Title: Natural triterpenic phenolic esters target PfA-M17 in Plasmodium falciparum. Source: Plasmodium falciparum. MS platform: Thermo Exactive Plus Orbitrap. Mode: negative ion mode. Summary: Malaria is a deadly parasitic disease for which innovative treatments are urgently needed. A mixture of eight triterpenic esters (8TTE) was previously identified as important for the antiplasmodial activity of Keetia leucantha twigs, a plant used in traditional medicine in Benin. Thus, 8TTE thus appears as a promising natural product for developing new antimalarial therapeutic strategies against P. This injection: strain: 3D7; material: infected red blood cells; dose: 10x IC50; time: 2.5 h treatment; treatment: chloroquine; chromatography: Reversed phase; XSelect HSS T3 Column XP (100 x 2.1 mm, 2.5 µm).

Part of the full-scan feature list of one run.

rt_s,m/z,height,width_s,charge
1192,252.196,5.9e6,10,1
1195,395.290,9.5e6,6,1
1195,403.258,5.3e6,5,1
1196,343.259,2.1e7,6,1
1196,284.222,1.6e7,5,1
1196,283.238,8.4e6,5,1
1196,323.233,6.3e6,5,1
1199,332.243,9.6e6,5,1
1199,263.212,2.5e7,5,1
1200,357.238,1.3e7,5,1
1200,257.165,5.7e6,6,1
1200,409.305,4.6e6,6,1
1200,386.290,4.6e6,6,1
1201,325.248,6.8e7,4,1
1201,335.232,5.1e6,4,1
1201,427.279,4.9e6,10,1
1202,265.227,2.1e7,4,1
1202,371.326,1.3e7,5,1
1202,279.206,7.4e6,7,1
1203,328.211,1.1e7,4,1
1203,352.248,4.3e6,11,1
1203,268.191,6.3e6,5,1
1204,299.233,2.5e7,6,1
1204,324.217,2.9e7,4,1
1204,284.222,1.4e7,8,1
1204,368.243,1.2e7,5,1
1205,264.196,5.7e6,6,1
1207,425.300,1.9e7,6,1
1207,365.279,4.4e6,7,1
1208,292.191,6.8e6,4,1
1209,351.264,4.7e7,5,1
1209,255.232,8.0e6,12,1
1210,270.206,6.8e7,4,1
1210,553.420,6.1e6,4,1
1210,332.223,5.0e6,4,-
1210,393.274,4.8e6,10,1
1210,342.227,3.6e7,6,1
1210,371.290,3.9e6,12,1
1212,423.321,1.2e7,6,1
1213,465.367,3.9e6,5,1
1213,398.253,5.1e6,10,1
1213,429.295,3.8e6,16,1
1214,266.211,2.5e7,6,1
1214,533.430,5.8e6,4,1
1214,326.232,2.4e8,5,1
1215,369.274,2.7e7,6,1
1215,309.253,7.3e6,5,1
1215,350.232,4.3e6,7,1
1215,349.248,4.0e6,6,1
1215,359.253,7.0e7,5,1
1215,299.233,3.2e7,6,1
1215,463.316,4.3e6,6,1
1216,302.232,5.3e6,5,1
1217,413.300,2.3e7,10,1
1217,409.305,5.0e6,6,1
1217,354.263,6.4e6,8,1
1219,397.269,1.0e7,6,1
1220,265.147,2.6e7,4,1
1221,297.253,1.0e7,5,1
1221,353.279,7.5e6,11,1
1221,346.258,4.7e6,5,1
1221,357.274,3.0e7,5,1
1221,392.243,8.1e6,5,1
1221,332.222,5.5e6,5,1
1222,399.284,3.0e7,6,1
1222,394.306,1.0e7,6,1
1222,334.285,3.8e6,6,1
1222,343.259,8.1e6,12,1
1222,339.264,7.6e6,4,1
1224,453.368,1.2e7,7,1
1226,523.373,4.4e6,7,1
1227,401.337,7.1e6,6,1
1227,368.243,5.6e6,6,1
1228,425.337,4.3e6,6,1
1229,344.243,1.0e7,5,1
1229,425.300,7.7e6,10,1
1229,411.357,5.3e6,6,1
1230,365.279,5.3e6,6,1
1236,340.248,3.2e7,5,1
1237,413.300,2.4e7,5,1
1237,427.279,5.2e6,6,1
1237,430.279,4.6e6,5,-
1237,353.279,7.7e6,6,1
1239,412.269,3.6e7,4,1
1239,385.306,3.0e7,5,1
1239,281.222,6.3e6,6,1
1239,325.285,5.0e6,5,1
1239,483.342,4.4e6,15,1
1240,371.290,2.5e7,6,1
1240,386.290,5.8e6,6,1
1240,441.331,7.2e6,11,1
1243,284.222,4.4e7,5,1
1244,430.279,5.8e6,4,1
1246,284.240,1.3e7,3,-
1246,401.300,6.1e6,8,1
1246,397.305,3.8e6,11,1
1247,345.256,5.7e6,5,-
1248,283.238,8.9e7,5,-
1248,345.274,4.2e7,4,1
1250,421.306,7.8e6,4,1
